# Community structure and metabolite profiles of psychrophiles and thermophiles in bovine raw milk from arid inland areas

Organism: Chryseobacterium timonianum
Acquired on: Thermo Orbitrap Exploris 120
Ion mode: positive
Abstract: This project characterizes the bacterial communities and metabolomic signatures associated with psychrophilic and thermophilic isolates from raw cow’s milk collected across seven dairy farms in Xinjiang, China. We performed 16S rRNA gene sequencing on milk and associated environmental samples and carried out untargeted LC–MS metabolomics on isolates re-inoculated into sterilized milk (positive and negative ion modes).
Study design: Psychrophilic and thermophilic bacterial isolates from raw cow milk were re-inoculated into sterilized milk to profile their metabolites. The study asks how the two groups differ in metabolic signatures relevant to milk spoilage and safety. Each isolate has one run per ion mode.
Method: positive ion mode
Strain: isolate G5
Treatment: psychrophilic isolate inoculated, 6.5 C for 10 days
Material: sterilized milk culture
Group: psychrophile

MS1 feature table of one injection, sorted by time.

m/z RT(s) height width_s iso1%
353.834 16 6.6e4 14 -
112.956 16 5.5e4 8 -
376.823 16 5.2e4 18 -
113.518 16 3.4e4 7 -
128.971 16 1.8e5 31 -
370.836 16 1.4e5 17 26
197.993 16 1.2e5 21 -
254.916 16 6.8e4 17 -
281.914 16 3.6e4 2 -
158.953 17 1.2e5 20 -
158.969 17 1.2e5 24 -
280.868 17 6.5e4 9 -
107.951 17 8.5e4 26 -
157.976 17 4.0e4 2 -
396.087 17 3.6e4 11 -
291.379 17 7.0e4 13 -
235.871 17 5.5e4 24 -
190.004 18 1.8e5 21 -
246.936 18 3.5e4 6 -
146.962 18 1.6e5 25 -
112.520 18 1.5e5 1 -
135.992 18 8.0e4 20 -
263.866 18 5.5e4 26 -
112.520 19 1.0e5 1 -
177.972 19 3.9e4 7 -
147.952 19 3.9e4 12 -
149.941 19 3.7e4 3 -
280.916 19 9.2e4 20 -
114.967 19 8.9e4 8 -
149.977 19 6.5e4 17 -
136.463 19 3.5e4 7 -
184.961 19 2.7e5 33 -
257.900 19 7.0e4 20 -
115.972 19 5.5e4 22 -
301.889 20 1.1e5 25 -
512.823 20 6.8e4 24 -
255.232 20 4.0e4 30 -
372.320 20 3.4e4 9 -
286.882 20 1.0e5 27 -
174.977 20 1.8e5 29 -
242.884 20 1.2e5 23 -
112.520 20 1.0e5 2 -
175.977 20 6.7e4 20 -
150.458 20 4.6e4 6 -
157.970 20 4.1e4 22 -
177.976 21 9.6e4 22 -
239.889 21 8.2e4 27 -
142.959 21 4.8e4 4 -
471.796 21 3.7e4 23 -
202.972 21 6.3e4 9 -
210.933 21 3.9e4 30 -
124.956 21 3.8e4 26 -
230.892 21 3.7e4 10 -
101.012 21 1.7e5 7 -
149.981 21 4.8e4 16 -
141.979 21 4.3e4 28 -
188.961 21 4.2e4 29 -
162.002 21 3.5e4 21 -
117.935 22 2.6e5 33 -
135.946 22 1.9e5 31 -
174.953 22 3.7e4 9 -
254.950 22 6.9e4 31 -
160.960 22 5.9e4 25 -
161.003 22 4.5e4 10 -
163.941 23 2.6e5 34 -
187.960 23 1.7e5 32 -
247.944 23 4.8e4 10 -
397.192 23 4.1e4 28 -
203.972 23 3.8e4 23 -
112.976 23 1.3e5 31 -
153.956 23 4.1e4 20 -
321.895 24 6.4e4 27 -
167.977 24 1.8e5 29 -
217.004 24 9.0e4 23 -
181.951 24 8.8e4 20 -
142.959 24 6.4e4 3 -
163.133 24 4.7e4 31 -
145.930 24 1.2e5 29 -
112.520 24 8.6e4 1 -
274.093 25 4.0e4 23 -
238.928 26 5.7e4 28 -
271.873 26 4.6e4 26 -
339.346 26 4.0e4 24 -
138.991 26 3.9e4 6 -
408.788 26 5.4e4 29 -
234.959 26 3.5e4 7 -
117.960 27 3.7e5 6 -
187.956 27 4.1e4 3 -
131.969 28 6.8e4 14 -
102.013 28 6.0e4 8 -
114.967 28 8.2e4 16 -
200.001 28 3.9e4 5 -
102.013 29 4.9e4 3 -
178.123 30 5.8e4 22 -
142.959 30 5.4e4 7 -
101.012 30 9.6e4 2 -
397.384 31 4.0e4 23 -
112.520 32 5.0e4 1 -
138.986 32 4.3e4 18 -
131.968 33 4.5e4 14 -
101.012 34 8.3e4 3 -
158.970 34 8.1e4 10 -
112.520 34 5.6e4 3 -
102.013 34 5.3e4 3 -
102.013 35 5.1e4 2 -
142.959 36 4.7e4 7 -
158.953 36 7.3e4 12 -
324.217 36 4.8e4 22 -
370.356 36 4.1e4 9 -
101.012 36 7.0e4 2 -
352.124 36 3.7e4 18 -
174.953 37 3.8e4 9 -
125.964 37 1.1e5 4 -
334.114 37 3.6e4 15 -
117.960 38 3.2e5 2 -
226.955 38 8.1e4 7 -
161.483 38 4.6e4 4 -
179.493 38 4.1e4 3 -
235.960 38 9.4e4 3 46
181.996 38 8.5e4 4 -
102.013 38 4.7e4 3 -
108.962 38 4.5e4 4 -
292.427 38 3.5e4 4 -
123.040 38 2.6e5 1 -
249.958 38 6.9e4 5 -
170.488 39 1.2e5 6 -
184.486 39 1.4e5 4 -
279.895 39 1.1e5 3 -
250.961 39 1.1e5 4 -
140.986 39 1.1e5 3 -
175.480 39 7.8e4 4 -
101.010 39 7.3e4 3 -
117.980 39 7.1e4 4 -
240.953 39 6.8e4 6 -
303.922 39 6.5e4 5 -
244.883 39 3.9e4 2 -
227.455 39 3.9e4 4 -
196.994 39 3.8e4 4 -
101.509 39 3.4e5 5 -
307.890 39 2.1e5 3 -
272.942 39 1.7e5 3 -
244.947 39 1.2e5 4 -
138.980 39 9.5e4 5 -
175.955 39 9.4e4 3 -
262.893 39 7.4e4 3 -
129.020 39 6.7e4 3 -
146.030 39 6.5e4 3 -
120.526 39 4.9e4 5 -
247.893 39 4.7e4 4 -
249.926 39 3.9e4 3 -
101.025 39 3.8e4 3 -
102.536 39 3.5e4 4 -
316.915 39 3.5e4 3 -
176.953 39 3.4e4 3 -
134.973 40 1.9e5 3 -
100.967 40 1.9e5 3 -
285.909 40 1.4e5 3 -
227.945 40 1.1e5 4 -
141.051 40 9.5e4 3 -
265.904 40 9.0e4 4 -
266.938 40 9.0e4 3 -
188.979 40 7.4e4 4 -
120.027 40 7.4e4 3 -
290.888 40 6.9e4 3 -
274.915 40 6.5e4 2 -
169.046 40 6.3e4 3 -
118.968 40 4.1e4 4 -
334.912 40 3.9e4 1 -
311.897 40 3.7e4 1 -
140.976 40 3.6e4 5 -
192.977 40 3.6e4 3 -
177.952 40 3.5e4 2 -
119.975 40 3.4e4 4 -
102.034 40 3.3e5 3 -
243.922 40 1.3e5 4 -
119.528 40 1.1e5 4 -
260.925 40 9.2e4 4 -
271.917 40 7.3e4 4 -
255.939 40 4.5e4 3 -
292.926 40 4.3e4 4 -
110.542 40 3.7e4 3 -
185.024 40 3.5e4 3 -
116.491 40 7.9e4 3 -
118.984 40 7.9e4 3 -
201.929 40 4.9e4 3 -
203.994 40 4.1e4 3 -
167.963 40 3.5e4 4 -
197.927 41 1.5e5 3 -
117.491 41 1.2e5 4 -
171.932 41 1.1e5 3 -
196.928 41 8.5e4 3 -
151.950 41 7.3e4 3 -
195.927 41 7.2e4 4 -
237.909 41 6.8e4 3 -
119.492 41 4.5e4 3 -
139.018 41 4.4e4 4 -
182.903 41 3.6e4 3 -
199.927 41 1.7e5 4 -
118.491 41 1.5e5 4 -
149.953 41 1.0e5 4 -
